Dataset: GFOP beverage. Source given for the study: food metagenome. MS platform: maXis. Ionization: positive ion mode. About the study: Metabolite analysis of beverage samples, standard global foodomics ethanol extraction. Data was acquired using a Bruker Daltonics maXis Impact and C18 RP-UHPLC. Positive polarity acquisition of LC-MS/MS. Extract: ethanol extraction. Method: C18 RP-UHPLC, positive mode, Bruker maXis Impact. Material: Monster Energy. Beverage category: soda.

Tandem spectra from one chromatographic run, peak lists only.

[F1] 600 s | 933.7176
933.717 (100), 931.700 (12), 335.221 (7), 629.544 (5), 651.457 (4), 764.519 (4), 653.480 (3), 765.524 (3), 365.110 (3), 600.504 (3), 614.484 (3), 637.476 (3)

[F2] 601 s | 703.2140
355.070 (100), 299.062 (50), 359.029 (43), 223.064 (41), 356.072 (30), 285.012 (29), 357.070 (21), 429.088 (21), 371.102 (20), 360.029 (18), 602.525 (16), 224.065 (16), 225.043 (15), 365.105 (15)

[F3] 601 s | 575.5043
573.497 (100), 575.505 (34), 95.089 (7), 239.237 (7), 149.133 (5)

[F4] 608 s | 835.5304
575.504 (100), 576.507 (39), 577.517 (36), 578.522 (17), 184.073 (14), 239.239 (5), 313.281 (5), 123.114 (4), 263.233 (4), 579.525 (3)

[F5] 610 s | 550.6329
550.630 (100), 296.260 (12), 282.276 (7)

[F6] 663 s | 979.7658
979.758 (100), 381.263 (8), 699.523 (5), 645.538 (3)

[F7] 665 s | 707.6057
707.607 (100), 365.107 (13), 705.590 (7), 366.106 (2), 203.050 (1), 185.045 (1), 291.153 (1), 367.103 (1), 663.457 (1), 179.107 (1)

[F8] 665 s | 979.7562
979.758 (100), 381.261 (6), 699.515 (4), 700.526 (2), 365.109 (2), 600.504 (1)

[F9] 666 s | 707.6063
707.609 (100), 365.106 (99), 705.592 (19), 366.109 (16), 203.053 (11), 705.486 (4)

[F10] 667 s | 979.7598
979.759 (100), 699.518 (7), 381.261 (6), 700.522 (2), 599.505 (2), 600.506 (1), 382.268 (1)

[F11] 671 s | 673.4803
575.502 (100), 577.518 (43), 576.505 (39), 365.105 (14), 239.236 (13), 95.088 (11), 313.272 (11), 578.518 (11), 155.011 (8), 263.241 (7), 109.105 (7), 149.131 (6), 393.240 (6), 121.102 (5)

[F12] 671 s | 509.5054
282.278 (100), 254.249 (93), 310.309 (25), 226.217 (21), 283.282 (21), 281.298 (18), 271.273 (16), 255.252 (13), 299.305 (10), 253.263 (9), 311.317 (8), 507.340 (7), 144.080 (6), 243.240 (5)

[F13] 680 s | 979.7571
979.758 (100), 699.517 (6), 381.264 (5), 700.520 (3), 382.266 (1), 701.528 (1), 599.500 (1), 600.512 (1), 615.493 (1)

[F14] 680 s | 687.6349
687.639 (100), 685.435 (14), 685.628 (5), 365.102 (2), 685.575 (2), 575.505 (2)

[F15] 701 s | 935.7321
935.731 (100), 933.711 (10), 932.707 (10), 639.497 (7), 931.700 (6), 653.472 (4), 319.224 (4), 640.500 (3), 333.207 (3), 654.479 (3), 651.457 (2), 599.500 (2), 365.105 (1), 334.211 (1)

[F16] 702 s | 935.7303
935.730 (100), 639.496 (7), 932.708 (5), 933.709 (4), 319.223 (4), 653.472 (4), 640.496 (3), 931.698 (2), 654.480 (2), 655.488 (1), 333.206 (1), 365.107 (1), 320.227 (1), 613.480 (1)

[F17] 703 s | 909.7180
909.714 (100), 907.702 (6), 653.479 (5), 743.456 (5), 613.485 (4), 319.225 (2), 614.498 (2), 614.474 (2), 365.111 (2), 654.485 (2), 320.226 (1), 630.483 (1), 745.479 (1), 248.860 (1)

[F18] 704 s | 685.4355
685.437 (100), 365.108 (3)

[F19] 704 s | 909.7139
909.716 (100), 907.702 (7), 319.225 (6), 613.481 (5), 653.477 (4), 614.487 (3), 743.458 (3), 573.489 (1), 365.108 (1), 744.471 (1), 335.221 (1), 654.490 (1), 611.461 (1)

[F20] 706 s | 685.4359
685.436 (100)

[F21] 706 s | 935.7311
935.730 (100), 639.496 (6), 653.477 (4), 319.225 (3), 933.716 (2), 640.499 (2), 654.485 (2), 641.504 (1), 931.697 (1), 339.290 (1), 614.488 (1), 655.481 (1), 135.118 (1)

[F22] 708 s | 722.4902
685.437 (100), 686.439 (25), 551.330 (11), 607.391 (11), 495.267 (8), 663.455 (7), 623.502 (6), 601.520 (5), 664.455 (5), 552.332 (4), 625.515 (4), 608.397 (3)

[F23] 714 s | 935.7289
935.730 (100), 933.716 (63), 637.478 (9), 653.475 (6), 335.222 (5), 319.221 (4), 639.496 (3), 655.489 (3), 654.481 (2)

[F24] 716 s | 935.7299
935.730 (100), 933.714 (57), 335.219 (4), 319.225 (4), 653.478 (4), 637.482 (4), 655.489 (3), 365.106 (3), 654.477 (2), 639.511 (2)

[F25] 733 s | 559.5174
559.518 (100), 365.106 (28), 203.056 (5), 366.111 (4), 181.080 (2), 173.991 (2), 216.006 (2)

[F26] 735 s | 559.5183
559.516 (100), 365.106 (32), 203.054 (9), 366.113 (5), 173.987 (4), 185.041 (4), 557.398 (2), 204.055 (2)

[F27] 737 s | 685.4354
685.434 (100), 365.108 (8), 203.051 (4), 216.002 (2), 366.108 (2)

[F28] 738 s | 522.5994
522.597 (100), 279.161 (3)

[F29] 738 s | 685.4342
685.436 (100), 365.103 (6), 203.052 (3)

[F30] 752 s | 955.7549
955.756 (100), 381.261 (6), 699.513 (3), 676.529 (3), 675.517 (3), 382.265 (2), 365.109 (2)

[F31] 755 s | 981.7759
981.775 (100), 381.263 (6), 701.537 (3), 699.517 (2), 700.516 (2), 702.530 (1), 382.266 (1)

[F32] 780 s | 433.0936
365.107 (100), 203.054 (46), 185.044 (22), 366.109 (16), 204.058 (5), 431.294 (5), 367.112 (4), 375.216 (4)

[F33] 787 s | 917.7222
917.721 (100), 637.477 (8), 319.225 (7), 365.105 (5), 638.484 (4), 621.490 (2), 597.493 (2), 639.484 (2), 598.491 (2), 600.508 (2), 599.492 (1), 301.213 (1), 366.107 (1), 879.737 (1)

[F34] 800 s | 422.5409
131.001 (100), 149.012 (93), 98.977 (27), 167.024 (26), 415.977 (23), 112.993 (21)

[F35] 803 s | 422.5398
131.003 (100), 149.012 (87), 167.022 (33), 415.964 (20), 393.969 (18), 331.959 (18), 134.994 (15), 288.942 (13)

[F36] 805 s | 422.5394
131.003 (100), 149.011 (71), 167.022 (38), 112.991 (16), 149.947 (14), 125.993 (13)

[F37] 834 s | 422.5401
149.011 (100), 131.003 (44), 297.489 (38), 167.023 (26), 307.491 (23)

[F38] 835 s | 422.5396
149.012 (100), 131.001 (98), 167.023 (54), 164.983 (20), 98.976 (18)
